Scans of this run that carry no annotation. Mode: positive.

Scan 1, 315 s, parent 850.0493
strong (>30%): 808.002 437.194
medium (5-30%): 808.998 175.988 675.970 328.969 655.962 256.977 319.935 451.940 638.833 810.020 297.057 363.036 565.108 694.000 308.094 359.948 472.037 216.959 469.157 225.981 655.997 145.044 218.940 335.862 452.949 123.077

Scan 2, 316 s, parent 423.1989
strong (>30%): 423.194
medium (5-30%): 421.294 246.191 142.096 109.064 113.985 145.089 409.224 215.091 296.204 171.104 328.892 111.082 198.998 356.887 421.208 134.103 140.983 202.116 257.035 287.159 124.084 288.871 318.213 221.148 295.196 328.095 404.163

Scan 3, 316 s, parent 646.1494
strong (>30%): 194.095 211.092 182.097 257.010 167.075 134.001 170.058 255.005 339.142 188.967 421.024 181.038 184.072 279.155 290.070 160.972 420.060 194.078 277.173 267.006 137.032 168.079 53.989 138.080 195.102 210.092 221.270 507.265

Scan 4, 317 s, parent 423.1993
strong (>30%): 423.196
medium (5-30%): 421.208 158.109 205.020 209.096 147.057 401.945 380.294 185.007 253.049 181.068 362.172 308.181 135.123 140.990 294.152 331.206 223.133 277.139 363.241 241.167 293.197 195.067 201.067 222.028 256.002 149.021 313.198

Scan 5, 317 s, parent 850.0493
strong (>30%): 808.004
medium (5-30%): 675.988 809.000 650.009 360.949 500.349 254.955 312.262 404.198 548.881 132.987 175.986 319.040 655.976 322.080 379.146 451.958 523.936 552.033 111.048 274.944 515.948 557.166 376.824 441.971 563.974 806.947 241.263

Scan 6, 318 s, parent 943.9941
strong (>30%): 943.982 309.812 713.906 762.883 441.196 109.102 598.608 694.480 299.119 251.131 311.151 351.898 366.838 668.971 248.106
medium (5-30%): 465.027 377.883 683.291 603.483 570.132 571.135 90.981 656.928 565.981 617.127 757.176 575.071 625.103

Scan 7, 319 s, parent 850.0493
strong (>30%): 807.996 675.998 809.005 487.824 543.966
medium (5-30%): 676.986 563.950 431.944 227.933 655.985 404.154 693.998 695.969 388.080 675.545 313.208 767.193 219.143 359.958 847.455 328.978 339.938 207.023 437.188 462.858 583.967 693.956 741.220

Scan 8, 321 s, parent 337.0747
strong (>30%): 125.017 127.012 203.095 144.080 175.094 189.077 169.079 174.090 131.072 205.108 215.094 117.058 222.039 130.065 118.065 186.097
medium (5-30%): 187.062 104.049 136.079 160.080 190.084 119.071 121.050 146.098 204.091 147.087 106.068 133.065

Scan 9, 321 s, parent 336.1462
strong (>30%): 125.016 203.092 189.076 169.082 175.096 222.042 105.061 174.091 144.081 132.081 187.062 205.107
medium (5-30%): 121.054 120.081 131.071 145.085 188.067 146.097 134.061 127.012 104.051 117.060 130.068 176.070 160.086 148.075 215.092 119.072

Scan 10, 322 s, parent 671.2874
strong (>30%): 392.207 450.253 404.242 432.238 671.280 376.174 335.151
medium (5-30%): 420.239 348.185 222.039 201.076 215.091 394.195 174.092 147.098 200.106 192.101 433.239 135.047 232.126 162.090 207.063 172.131 259.153 337.140 405.246 72.919 318.813

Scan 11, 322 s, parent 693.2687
strong (>30%): 693.262 415.191 407.197 341.223 285.996 443.831 446.654 123.111 329.216 549.222 225.894 147.115 227.107 323.135 358.176 616.055 188.071 371.964 474.318 564.193 233.085 339.923 603.390 237.101 674.072
medium (5-30%): 315.205 584.671 655.348

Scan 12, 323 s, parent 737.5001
strong (>30%): 737.502
weak (<5%): 437.189 449.168 254.997 439.435 216.101 304.159 377.211 123.876 175.076 337.056 357.091 489.725 431.077 710.904 474.010 559.357 656.862 735.444 437.864 413.900 457.138 557.584 714.140 353.153 470.002 557.866 449.210

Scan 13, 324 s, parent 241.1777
strong (>30%): 157.089 184.121 129.068 182.977 142.961 151.115 145.096 193.162 113.062 156.103 135.967 170.098 101.949 118.987 210.119 183.097 158.095 109.104 127.073 133.076 189.082 213.781 159.018 184.063 233.131
medium (5-30%): 209.105 52.930 135.012

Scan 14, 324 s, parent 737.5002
strong (>30%): 737.502
medium (5-30%): 464.838 611.893 340.999 379.177 374.044 398.819 156.081 732.926 451.301 504.453 367.174 655.093 323.303
weak (<5%): 691.274 710.894 417.117 547.726 639.009 228.926 402.148 448.068 215.978 277.150 437.185 730.525 175.152 695.989

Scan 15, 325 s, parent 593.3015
strong (>30%): 593.305 175.082 205.132 160.977 385.290 183.093 415.160 295.204 190.121 215.888 184.088 203.113 172.100 381.195 163.080 245.994 115.097 162.096 145.843 430.243 156.135 282.871 383.137 206.136 121.065 105.071 405.007 486.814

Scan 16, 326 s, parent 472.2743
strong (>30%): 120.058 159.026 158.978 373.005 155.033 257.140 121.059 300.919 253.017 202.135 360.250 351.110 165.127 97.991 116.055 189.016 251.775 325.105 438.243 172.907 211.075 273.007 376.268
medium (5-30%): 204.127 331.206 145.104 224.052 348.984

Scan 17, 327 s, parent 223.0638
strong (>30%): 209.011 207.031 188.994 180.947 77.873 145.020 206.995 194.090 178.963 208.031 116.983 105.039 210.014 166.049 211.005 102.972 209.939 196.103 192.013 48.936 117.065 189.019 190.228
medium (5-30%): 160.967 191.000 199.954 91.059 178.998

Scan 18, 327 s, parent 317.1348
strong (>30%): 225.041 207.031 226.042
medium (5-30%): 105.037 228.062 162.976 171.088 223.070 281.051 149.062 211.020 208.031 141.968 122.848 229.999 145.070 206.975 138.080 172.947 198.115 211.089 229.008 153.049 205.015 197.091 265.029 95.087 191.002

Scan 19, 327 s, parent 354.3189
strong (>30%): 177.077 220.096 164.075 158.974 231.080 130.068 102.052 162.981 195.026
medium (5-30%): 147.074 161.055 175.065 243.118 175.092 76.033 166.892 202.097 256.001 162.088 174.134 162.110 169.193 174.094 238.052 99.066 144.063 148.072 174.063

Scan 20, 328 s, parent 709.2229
strong (>30%): 220.097 202.086 689.204 287.149 449.084 475.091 691.209 174.058 447.063
medium (5-30%): 390.095 273.125 329.838 478.092 438.018 146.100 322.237 201.081 300.091 432.980 508.238 296.989 325.188 450.067 347.962 390.181 395.194 498.192 204.089

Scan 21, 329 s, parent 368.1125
strong (>30%): 189.074 256.007 158.975 94.028 119.089 131.961 176.074 108.057 107.049 147.086 204.070 161.974 132.057 187.065 193.054 206.059 222.010 192.030 215.110 219.066 121.085 129.084 283.290
medium (5-30%): 146.883 151.022 230.963 259.992 132.084

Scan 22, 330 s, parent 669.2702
strong (>30%): 669.267
medium (5-30%): 215.090 393.206 175.093 220.024 392.198 174.093 336.155 348.183 433.239 222.096 322.171 613.185 366.177 405.216 263.227 432.241 148.089 327.147 597.392 59.035 75.009 218.115 330.960 377.215 437.156 442.482 194.029

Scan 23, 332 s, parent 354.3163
strong (>30%): 203.093 174.089 158.975 175.088
medium (5-30%): 176.141 160.975 128.055 95.044 105.975 162.096 133.047 187.065 258.001 115.082 161.050 177.087 201.081 222.081 322.105 161.081 215.094 107.076 295.988 163.098 266.193 323.922 242.107 116.059

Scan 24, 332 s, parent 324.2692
strong (>30%): 196.108 116.053 202.084 107.968 305.257 248.137 107.084 183.001 151.115 197.113 225.141 280.193 186.978 189.046 233.058 101.951 153.012 192.093 313.064 238.836 283.102 210.122 159.101
medium (5-30%): 231.063 257.990 163.026

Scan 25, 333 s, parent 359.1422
strong (>30%): 175.100 126.065 119.082 317.088 159.121 133.083 163.977 283.255 313.117 162.967 189.090 218.113 146.089 149.955 198.978 340.323 123.115 187.062 193.046 143.032 175.173 186.866 226.119 127.014 145.077 194.098 147.071 149.069

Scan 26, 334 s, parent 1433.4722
strong (>30%): 727.227 729.224 728.229 730.227
medium (5-30%): 731.225 415.193 732.218
weak (<5%): 416.192

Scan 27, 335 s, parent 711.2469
strong (>30%): 392.206 708.245 393.209 709.244 450.248 451.251 432.238
medium (5-30%): 376.175 433.241 258.001 394.213 259.997 348.181 174.091 335.149 404.244 377.178 192.102 203.092 336.150 707.246 259.004 405.246 452.251 271.155 200.106 148.075 395.218

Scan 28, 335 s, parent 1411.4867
strong (>30%): 705.245 707.240 706.253 392.209 450.247
medium (5-30%): 708.238 432.236 709.241 393.209 259.006 711.270 404.244 394.195 199.808 144.074 287.078 405.258 708.031 258.031 584.700 710.247 500.772 708.460 174.092 255.998 376.192 421.245 394.220

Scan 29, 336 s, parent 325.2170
strong (>30%): 224.153 267.175 209.130 249.165 183.117 175.112 211.146 223.147 282.194 225.160 199.144
medium (5-30%): 211.108 179.082 146.103 135.117 207.116 169.097 263.174 147.117 195.117 131.084 283.206 155.088 157.100 158.104 153.069 266.203 133.096

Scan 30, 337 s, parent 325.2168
strong (>30%): 224.158 267.176 210.137 209.127 183.116 282.192 194.109 195.111 225.162 73.913 168.177 143.088 187.106 268.191 175.114 307.200 193.101 196.120 289.033 84.954 179.095 145.109 121.070
medium (5-30%): 83.001 161.030 171.111 181.912 187.152

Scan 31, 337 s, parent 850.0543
strong (>30%): 808.000
medium (5-30%): 675.983 583.992 243.966 588.020 563.977 422.667 571.553 381.000 311.123 469.317 809.009 158.968 268.047 109.970 569.290 695.999 731.207 808.159 259.962 561.953 227.927 309.881 465.834 708.253 388.978 319.940 456.937

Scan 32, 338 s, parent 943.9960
strong (>30%): 943.988 599.272 482.283 491.113 311.125 217.103 580.203 371.135 428.802 340.334 441.260 528.066 529.137 598.145 393.119 311.762 540.987 882.374 346.101 421.820 311.190 689.349
medium (5-30%): 166.904 477.270 942.462 356.136 376.793 831.263

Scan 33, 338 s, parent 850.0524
strong (>30%): 807.999
medium (5-30%): 359.951 563.966 409.948 808.990 719.542 185.985 411.950 325.209 295.156 175.073 236.960 421.318 315.071 319.932 553.043 297.922 501.101 602.026 655.964 693.955 714.708 630.998 311.127 408.909 441.214 454.838 473.988

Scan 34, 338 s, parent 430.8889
strong (>30%): 98.985 136.923
medium (5-30%): 172.942 75.076 244.189 198.092 255.916 190.956 371.150 138.925 163.008 305.159 174.941 244.165 99.070 278.895 324.119 208.958 226.870 219.874 306.112 387.120 429.297 210.965 341.300 428.250 236.972 274.228

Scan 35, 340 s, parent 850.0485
strong (>30%): 808.002 809.001
medium (5-30%): 675.969 319.927 227.933 461.999 565.967 311.115 261.151 266.908 340.914 676.109 252.976 452.955 256.948 290.151 521.951 338.922 538.102 400.179 349.170 431.957 436.939 214.122 563.952 579.024 212.912 337.929

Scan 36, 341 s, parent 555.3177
strong (>30%): 289.151
medium (5-30%): 233.092 424.343 177.028 133.865 307.158 182.944 178.070 290.153 262.723 402.108 407.233 251.109 274.126 333.157 99.062 250.992 120.969 195.841 268.751 172.076 211.040 291.160 223.939 249.147 296.965 308.167 359.956

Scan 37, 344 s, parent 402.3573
strong (>30%): 283.261
medium (5-30%): 184.093 229.019 173.083 112.042 123.119 191.964 235.098 283.957 285.102 265.064 155.070 257.054 229.978 281.043 150.097 203.959 284.685 323.228 152.988 145.092 189.074 359.231 171.807 182.097 195.126 245.922 332.003

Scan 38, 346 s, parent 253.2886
strong (>30%): 171.103 157.107
medium (5-30%): 147.112 130.083 231.159 141.068 168.084 82.890 184.112 197.079 142.985 172.115 196.103 198.125 47.038 152.953 223.094 149.009 170.098 210.044 159.101 196.039 169.968 143.831 144.079 153.952 155.085 156.075

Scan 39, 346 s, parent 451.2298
strong (>30%): 451.229
medium (5-30%): 331.876 243.040 348.415 421.216 274.215 143.078 309.083 145.020 315.025 333.121 240.901 341.245 404.206 341.915 406.258 323.228 404.154 449.296 383.873 293.804 394.174 449.328 202.968 424.240 327.154 222.111 301.133

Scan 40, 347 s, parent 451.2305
strong (>30%): 451.229
medium (5-30%): 229.022 273.003 204.078 149.099 364.167 369.149 91.997 190.000 216.974 207.229 248.990 259.180 276.110 419.184 363.021 149.026 209.110 241.185 91.110 227.167 185.115 396.088 249.100 449.252 189.095 262.078 341.025

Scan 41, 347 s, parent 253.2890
strong (>30%): 171.106 184.112
medium (5-30%): 170.094 154.978 199.937 80.900 93.994 220.113 146.895 156.083 172.111 170.121 197.116 107.090 144.110 116.968 235.131 115.035 193.159 103.063 115.961 153.071 167.005 142.060 219.918 82.906 104.052 114.930

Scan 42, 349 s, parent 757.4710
strong (>30%): 757.472
medium (5-30%): 428.214 407.237 368.934 155.135 399.228 233.188 268.252 482.336 282.911 407.193 367.147 343.673 263.902 500.589 643.156 253.201 702.433 582.204 276.967 308.957 300.194 334.969 396.001 494.228 143.960 474.999 315.902

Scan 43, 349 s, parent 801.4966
strong (>30%): 801.492 133.065 91.059 386.784 582.997 696.617 552.529 669.383 798.921 276.133 511.428 799.349 313.138 524.792 270.988 282.915 371.139 498.027 625.153 364.076 546.995
medium (5-30%): 621.416 642.722 347.157 259.119 561.812 417.808 671.336

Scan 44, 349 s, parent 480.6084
strong (>30%): 256.005 197.090 258.001 348.183 175.094 376.182 201.078 192.099 241.102 186.972 158.974 161.075 174.092
medium (5-30%): 183.093 291.078 393.181 170.090 450.200 189.096 215.134 362.151 160.087 204.098 325.026 352.162 364.205 162.978 136.959

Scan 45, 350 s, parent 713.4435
strong (>30%): 713.439
medium (5-30%): 199.107 437.206 380.802 117.093 152.019 324.126 171.065 487.266 575.686 398.830 158.056 550.108 597.566 216.089 293.176 303.149 335.064 391.192 448.776 665.911 372.121 437.156 583.117 377.203 403.115 466.758 625.083

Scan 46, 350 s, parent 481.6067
strong (>30%): 258.001 450.225 334.155 183.098 373.247 154.083 335.235 197.091 185.072 186.964 189.090 189.980 229.154 370.817 188.966 216.095 159.976 235.168 271.119 332.867 393.185 305.678 390.197 406.222 257.964 268.908 451.204 190.060

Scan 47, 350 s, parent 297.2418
strong (>30%): 281.153 272.151 264.136 219.143 241.161 255.136 134.026 176.985 228.185 193.132 265.125 194.998 274.148 295.129 168.079 249.113 217.091 241.012 132.082 212.982 221.095 269.094 273.141 152.130 291.084 119.085 282.162 275.059

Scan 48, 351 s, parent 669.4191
strong (>30%): 669.414
medium (5-30%): 385.238 258.092 627.275 667.797 186.086 168.988 190.148 330.843 395.213 190.115 313.075 555.143 526.234 649.337 283.152 262.101 299.067 324.176 444.834 301.145 319.866 383.300 389.187 160.990 258.005 479.277 554.130

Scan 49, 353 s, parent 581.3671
strong (>30%): 581.365
medium (5-30%): 297.239 509.254 370.399 179.067 469.230 551.594
weak (<5%): 187.114 449.215 245.121 317.162 173.032 180.158 250.214 533.946 149.023 256.005 298.240 362.725 406.238 455.012 194.998 215.090 530.700 404.142 455.446 457.981 199.095

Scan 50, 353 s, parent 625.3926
strong (>30%): 625.394 173.041
medium (5-30%): 592.377 313.286 389.301 193.024 338.113 265.035 428.716 277.210 339.282 623.417 213.941 301.903 299.226 341.267 372.394 534.241 287.209 340.283 559.268 162.871 215.061 420.179 439.022 339.178 623.300 199.094

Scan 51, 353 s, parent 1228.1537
strong (>30%): 307.142 308.148
medium (5-30%): 943.986 467.765 154.889 803.383 679.021 373.155 177.009 925.044 307.197 642.117 100.987 253.084 741.241 1049.875 169.159 133.985 165.921 277.216 273.062 289.132 873.983 220.926 1097.006 299.777 394.810 413.151

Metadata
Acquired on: maXis
Study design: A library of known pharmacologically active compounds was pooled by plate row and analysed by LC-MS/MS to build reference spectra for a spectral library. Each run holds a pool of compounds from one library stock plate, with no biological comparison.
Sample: extract: methanol; dose: 10 µM; run type: standard
Project: NIH Pharmacologically Active Library
Repository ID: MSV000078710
